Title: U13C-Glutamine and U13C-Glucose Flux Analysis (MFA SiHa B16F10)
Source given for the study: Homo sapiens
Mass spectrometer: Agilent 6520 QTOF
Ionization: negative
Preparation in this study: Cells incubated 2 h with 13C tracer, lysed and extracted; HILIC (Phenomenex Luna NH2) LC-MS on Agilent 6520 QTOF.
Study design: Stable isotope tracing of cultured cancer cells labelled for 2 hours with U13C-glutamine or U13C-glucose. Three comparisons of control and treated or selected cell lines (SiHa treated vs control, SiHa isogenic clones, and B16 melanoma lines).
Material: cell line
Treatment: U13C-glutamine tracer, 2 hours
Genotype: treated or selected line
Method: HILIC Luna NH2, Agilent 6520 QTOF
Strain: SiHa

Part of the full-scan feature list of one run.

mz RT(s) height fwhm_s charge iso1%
292.076 586 1.0e3 14 - -
290.984 586 1.0e3 13 - -
92.928 586 1.0e3 27 - -
524.297 587 3.4e3 19 - -
420.097 588 1.9e3 11 - -
315.119 588 1.3e3 14 - -
204.084 589 1.4e3 8 - -
248.047 589 1.2e3 13 - -
806.593 590 2.1e3 24 - -
130.087 590 1.6e3 67 - -
803.565 590 1.2e3 40 - -
252.086 590 1.2e3 14 - -
316.117 591 2.7e3 14 - -
171.138 592 1.1e3 10 - -
637.206 592 1.1e3 14 - -
345.098 593 1.8e3 5 - -
304.069 594 2.7e3 8 - -
116.071 594 2.2e3 34 - -
131.049 594 2.2e3 10 - -
757.917 594 1.1e3 28 2 86
131.046 595 2.8e3 21 - -
277.104 595 2.5e3 14 - -
406.153 595 1.2e3 15 - -
522.281 597 2.5e3 21 1 41
161.994 597 2.0e3 20 - -
225.089 597 1.8e3 25 - -
104.036 598 2.0e3 22 - -
231.062 598 1.7e3 16 - -
219.239 598 1.0e3 7 - -
331.130 599 2.9e3 12 - -
304.066 599 2.6e3 23 - -
126.017 599 1.5e3 21 - -
814.550 599 1.2e3 18 - -
144.030 600 1.4e3 25 - -
276.062 601 3.0e3 20 - -
548.177 601 2.2e3 14 - -
278.066 601 1.7e3 23 - -
332.060 601 1.4e3 11 - -
113.035 601 1.1e3 24 - -
778.587 601 1.0e3 61 - -
516.152 601 1.0e3 23 - -
558.363 602 2.0e3 22 - -
451.178 602 1.4e3 21 - -
215.043 602 1.4e3 12 - -
440.163 602 1.3e3 19 - -
399.057 603 1.4e3 21 - -
157.025 603 1.2e3 16 - -
479.184 603 1.1e3 12 - -
446.193 604 3.1e3 13 1 28
609.142 604 1.1e3 15 1 40
292.034 604 1.1e3 14 - -
465.171 605 2.5e3 29 - -
172.065 605 1.4e3 31 - -
240.085 605 1.2e3 16 - -
244.100 605 1.1e3 13 - -
391.169 605 1.1e3 12 - -
135.057 605 1.0e3 34 - -
212.021 606 2.4e3 35 - -
395.152 606 1.7e3 17 - -
177.040 607 1.2e3 24 - -
459.197 607 9.9e2 13 - -
392.073 608 1.7e3 16 - -
289.058 608 1.3e3 26 - -
440.170 608 1.0e3 8 - -
164.040 609 2.2e3 14 - -
300.106 609 1.4e3 14 - -
327.130 609 1.1e3 16 - -
277.109 609 1.1e3 10 - -
257.075 609 9.8e2 19 - -
812.970 610 1.5e3 33 2 120
832.609 611 1.2e3 70 - -
406.158 611 1.1e3 50 - -
244.097 612 1.1e3 9 - -
309.113 613 2.2e3 18 - -
392.067 613 1.6e3 7 - -
134.048 614 1.5e3 19 - -
144.066 614 1.1e3 17 - -
352.160 615 2.0e3 16 - -
331.117 615 1.9e3 6 - -
215.045 615 1.8e3 7 - -
345.117 616 1.9e3 4 - -
137.035 616 1.8e3 39 - -
830.622 616 1.6e3 64 - -
217.087 616 1.4e3 15 - -
171.139 616 9.9e2 28 - -
129.041 617 1.5e3 21 - -
154.001 620 1.3e3 14 - -
289.059 620 1.3e3 8 - -
306.068 620 1.1e3 41 - -
140.014 621 1.5e3 20 - -
131.044 621 1.4e3 7 - -
122.071 621 1.3e3 22 - -
789.550 621 1.2e3 16 - -
143.107 621 1.2e3 100 - -
465.175 622 1.1e3 11 - -
331.112 623 1.7e3 20 - -
880.023 623 1.3e3 66 - -
284.267 623 1.1e3 23 - -
391.288 624 3.0e3 138 - -
215.042 624 2.6e3 18 - -
274.052 624 1.8e3 51 - -
192.019 624 1.6e3 17 - -
958.975 625 1.0e3 22 - -
193.054 626 2.8e3 147 - -
365.156 626 1.7e3 16 - -
210.927 626 1.3e3 9 - -
347.091 627 1.1e3 18 - -
256.236 627 1.0e3 8 - -
172.060 628 1.4e3 28 - -
168.076 628 1.1e3 24 - -
157.122 629 1.6e3 125 - -
116.068 630 1.8e3 21 - -
818.590 630 1.5e3 89 - -
98.024 631 1.1e3 17 - -
318.142 631 1.0e3 16 - -
177.042 632 1.7e3 32 - -
329.093 632 1.3e3 31 - -
326.029 632 1.1e3 4 - -
465.167 633 1.2e3 27 - -
173.054 634 1.6e3 26 - -
211.075 634 1.4e3 47 - -
271.098 635 3.3e3 73 - -
192.021 635 1.5e3 15 - -
353.139 635 9.8e2 19 - -
280.135 636 3.4e3 19 2 30
210.928 636 1.9e3 12 - -
816.577 636 1.8e3 59 - -
192.074 636 1.4e3 8 - -
289.064 637 1.4e3 19 - -
248.044 637 1.3e3 36 - -
280.634 637 1.2e3 14 - -
253.020 637 1.2e3 33 - -
320.010 637 1.1e3 11 - -
272.119 638 2.4e3 15 2 31
203.068 638 2.3e3 13 - -
174.059 638 1.4e3 28 - -
843.596 638 1.1e3 57 - -
249.036 639 3.2e3 50 - -
844.605 639 1.1e3 89 - -
327.025 639 1.0e3 25 - -
336.899 640 1.9e3 40 1 27
304.063 640 1.7e3 44 - -
215.038 640 1.7e3 13 - -
275.106 640 1.6e3 51 - -
331.114 640 1.2e3 11 - -
329.095 640 9.8e2 8 - -
272.116 641 2.6e3 26 - -
842.591 641 1.9e3 63 - -
208.068 641 1.7e3 41 - -
288.068 641 1.3e3 49 - -
383.115 641 1.2e3 27 - -
285.045 641 1.1e3 62 - -
222.100 643 3.1e3 18 - -
171.136 644 1.0e3 28 - -
187.072 645 2.7e3 16 - -
345.093 646 2.1e3 33 - -
177.039 646 1.8e3 7 - -
219.102 647 1.7e3 9 - -
156.946 647 1.5e3 27 - -
275.110 647 1.5e3 15 - -
208.934 648 3.1e3 33 - -
442.136 648 1.2e3 46 - -
210.926 649 1.9e3 13 - -
227.201 649 1.5e3 86 - -
443.133 649 1.3e3 34 - -
274.629 649 1.2e3 12 - -
239.004 650 1.9e3 14 - -
196.072 650 1.6e3 29 - -
665.215 650 1.5e3 30 - -
331.267 651 1.3e3 87 - -
334.990 651 1.2e3 11 - -
192.070 652 1.4e3 40 - -
137.033 652 1.1e3 23 - -
173.957 653 3.0e3 92 - -
155.947 653 1.9e3 75 - -
174.956 654 2.5e3 162 - -
292.891 654 1.9e3 50 - -
177.041 655 1.4e3 4 - -
120.038 655 1.0e3 8 - -
392.289 655 9.8e2 82 - -
310.899 655 9.8e2 7 - -
286.912 656 1.5e3 32 - -
345.096 656 1.4e3 7 - -
325.028 657 1.9e3 51 - -
208.070 657 1.4e3 31 - -
331.103 658 1.2e3 12 - -
292.895 659 1.8e3 8 - -
234.923 660 1.1e3 40 - -
136.035 661 1.1e3 27 - -
406.157 661 1.1e3 16 - -
233.046 662 2.0e3 26 - -
274.056 662 1.4e3 22 - -
275.107 662 1.4e3 12 - -
174.062 662 1.3e3 29 - -
208.067 663 1.6e3 12 - -
134.974 663 1.4e3 28 - -
146.037 663 1.3e3 8 - -
289.065 664 1.7e3 40 - -
254.906 665 2.0e3 23 - -
98.952 665 1.6e3 27 - -
172.061 665 1.6e3 35 - -
253.020 665 1.4e3 23 - -
156.951 667 2.7e3 38 - -
443.129 667 1.1e3 12 - -
122.967 668 1.6e3 26 - -
236.064 668 1.1e3 15 - -
314.926 669 1.8e3 19 - -
271.099 670 3.2e3 38 - -
232.079 670 1.1e3 37 - -
228.931 671 1.7e3 23 - -
134.971 672 1.2e3 19 - -
294.902 673 2.1e3 37 - -
138.943 673 1.5e3 24 - -
334.897 674 1.1e3 21 - -
336.906 675 2.3e3 114 1 27
263.008 677 2.3e3 9 - -
314.922 677 1.6e3 13 - -
302.945 677 1.0e3 12 - -
143.021 677 1.0e3 9 - -
352.861 678 1.1e3 38 - -
233.924 682 1.4e3 51 - -
120.036 683 1.1e3 9 - -
179.056 683 1.1e3 27 - -
292.891 684 1.7e3 32 - -
406.155 684 1.2e3 9 - -
258.048 684 1.0e3 25 - -
257.047 685 2.6e3 124 - -
211.078 685 1.2e3 17 - -
465.170 685 1.1e3 24 - -
258.927 685 1.0e3 62 - -
289.063 687 1.6e3 6 - -
380.920 687 1.1e3 7 - -
304.938 688 1.2e3 34 - -
280.969 690 3.1e3 17 - -
418.910 690 2.0e3 8 - -
177.984 691 2.0e3 114 - -
289.069 691 1.4e3 15 - -
380.931 691 1.4e3 8 - -
339.047 691 1.2e3 17 - -
183.006 691 1.1e3 26 - -
339.042 692 1.2e3 23 - -
275.105 692 1.0e3 26 - -
493.988 692 1.0e3 10 - -
258.985 694 3.2e3 111 - -
386.936 694 1.4e3 38 - -
249.032 694 1.2e3 10 - -
468.936 695 1.1e3 10 - -
464.905 696 1.2e3 27 - -
516.950 697 1.9e3 25 - -
443.130 697 1.9e3 47 - -
392.936 697 1.0e3 21 - -
215.032 698 3.3e3 50 - -
259.111 698 1.8e3 22 - -
380.928 698 1.4e3 17 - -
500.905 698 1.1e3 12 - -
224.020 699 1.3e3 27 - -
406.159 699 1.3e3 54 - -
598.950 699 1.3e3 17 - -
143.106 699 1.0e3 25 - -
604.921 700 1.3e3 12 - -
386.941 701 1.0e3 7 - -
568.874 701 9.7e2 10 - -
373.010 702 1.2e3 35 - -
388.027 703 2.4e3 46 1 30
346.019 703 1.7e3 48 - -
656.992 703 1.6e3 42 - -
183.005 703 1.3e3 30 - -
178.981 704 1.6e3 41 - -
60.018 704 1.2e3 57 - -
706.825 704 1.0e3 7 - -
691.970 705 3.2e3 9 - -
604.928 705 1.5e3 5 - -
412.995 705 1.1e3 28 - -
958.966 705 1.0e3 9 - -
880.022 706 2.9e3 6 - -
1176.236 706 2.0e3 4 - -
1030.015 706 1.9e3 5 - -
384.951 706 1.5e3 35 - -
330.993 706 1.4e3 36 - -
271.098 707 2.8e3 99 1 22
522.932 707 2.7e3 30 - -
225.098 707 2.6e3 32 - -
336.959 707 1.9e3 127 - -
544.913 707 1.7e3 7 - -
265.148 707 1.4e3 55 - -
997.013 707 1.3e3 7 - -
710.884 707 1.3e3 31 - -
546.890 707 1.0e3 8 - -
412.998 708 1.2e3 40 - -
568.889 708 1.2e3 8 - -
396.959 709 1.5e3 28 - -
551.030 710 3.4e3 40 - -
118.969 710 1.1e3 57 - -
682.825 710 9.8e2 14 - -
468.940 712 1.1e3 20 - -
402.995 712 9.9e2 30 - -
330.997 713 1.5e3 19 - -
465.167 713 1.0e3 8 - -
314.957 714 1.5e3 11 - -
504.994 715 2.5e3 43 - -
544.913 715 1.6e3 25 - -
586.996 715 9.8e2 18 - -
143.021 716 2.7e3 51 - -
396.966 716 1.5e3 19 - -
217.030 716 1.3e3 41 - -
633.031 716 1.2e3 38 - -
179.056 716 1.0e3 38 - -
246.045 717 1.2e3 12 - -
532.981 718 2.9e3 60 - -
493.992 718 1.6e3 43 1 49
626.897 718 1.0e3 11 - -
362.971 719 3.4e3 66 1 18
422.992 719 2.8e3 50 1 25
384.949 719 1.2e3 17 - -
211.075 719 1.1e3 7 - -
444.972 720 2.0e3 52 - -
418.909 720 2.0e3 40 - -
99.006 720 1.7e3 89 - -
292.890 720 1.4e3 13 - -
405.156 721 3.4e3 129 - -
468.938 721 1.1e3 14 - -
224.022 722 1.2e3 8 - -
179.054 722 9.8e2 32 - -
235.180 723 1.5e3 73 - -
157.123 723 1.4e3 66 - -
359.944 723 1.1e3 44 - -
183.008 724 1.2e3 9 - -
116.072 724 1.1e3 114 - -
462.921 725 1.7e3 48 - -
156.949 725 1.3e3 23 - -
275.106 725 9.9e2 10 - -
391.289 728 1.8e3 8 - -
310.930 728 1.7e3 13 - -
211.077 728 1.3e3 35 - -
464.899 728 1.2e3 12 - -
598.951 728 1.2e3 10 - -
320.970 728 1.0e3 23 - -
516.949 729 2.0e3 49 - -
380.928 729 1.2e3 21 - -
443.124 730 1.7e3 10 1 34
359.102 730 1.0e3 12 - -
474.940 730 1.0e3 22 - -
434.947 731 3.0e3 81 - -
392.940 731 1.3e3 15 - -
329.987 732 1.6e3 25 - -
391.286 733 1.8e3 61 - -
306.029 733 1.5e3 19 - -
331.265 733 1.2e3 24 - -
283.265 734 2.4e3 82 - -
143.107 734 1.1e3 39 - -
380.933 735 1.1e3 8 - -
292.893 736 1.3e3 39 - -
277.096 736 1.3e3 16 - -
546.891 736 1.0e3 21 - -
146.028 737 2.2e3 76 - -
358.890 738 2.0e3 21 - -
384.951 738 1.0e3 21 - -
330.994 739 1.2e3 20 - -
329.986 740 1.7e3 18 - -
302.949 740 1.5e3 103 - -
180.954 740 1.3e3 69 - -
94.981 741 2.5e3 87 - -
289.067 741 1.6e3 50 - -
376.903 743 1.4e3 20 - -
178.058 743 1.4e3 54 - -
308.098 744 3.0e3 26 - -
238.957 744 1.5e3 67 - -
392.935 744 1.4e3 73 - -
337.112 745 1.5e3 17 - -
418.912 746 1.4e3 26 - -
178.982 746 1.4e3 45 - -
247.984 746 1.2e3 93 - -
183.005 747 1.4e3 22 - -
304.933 748 1.3e3 46 - -
380.927 749 1.3e3 21 - -
248.973 750 3.0e3 104 - -
180.952 750 1.3e3 14 - -
277.095 750 1.2e3 11 - -
230.928 750 9.9e2 13 - -
286.907 751 1.1e3 11 - -
440.918 753 1.7e3 11 - -
120.037 754 1.8e3 14 - -
691.976 754 1.3e3 6 - -
230.924 754 1.1e3 23 - -
301.051 754 1.1e3 56 - -
337.109 754 1.0e3 14 - -
131.083 755 3.1e3 52 - -
310.931 755 2.6e3 39 - -
183.006 756 1.2e3 44 - -
341.038 757 9.8e2 14 - -
512.830 758 1.0e3 47 - -
202.053 758 1.0e3 47 - -
612.794 758 9.7e2 52 - -
180.954 759 1.4e3 6 - -
208.070 760 1.3e3 119 - -
286.904 760 1.1e3 33 - -
287.050 761 2.6e3 23 - -
352.864 761 1.0e3 16 - -
164.975 762 1.9e3 54 - -
376.907 762 1.5e3 4 - -
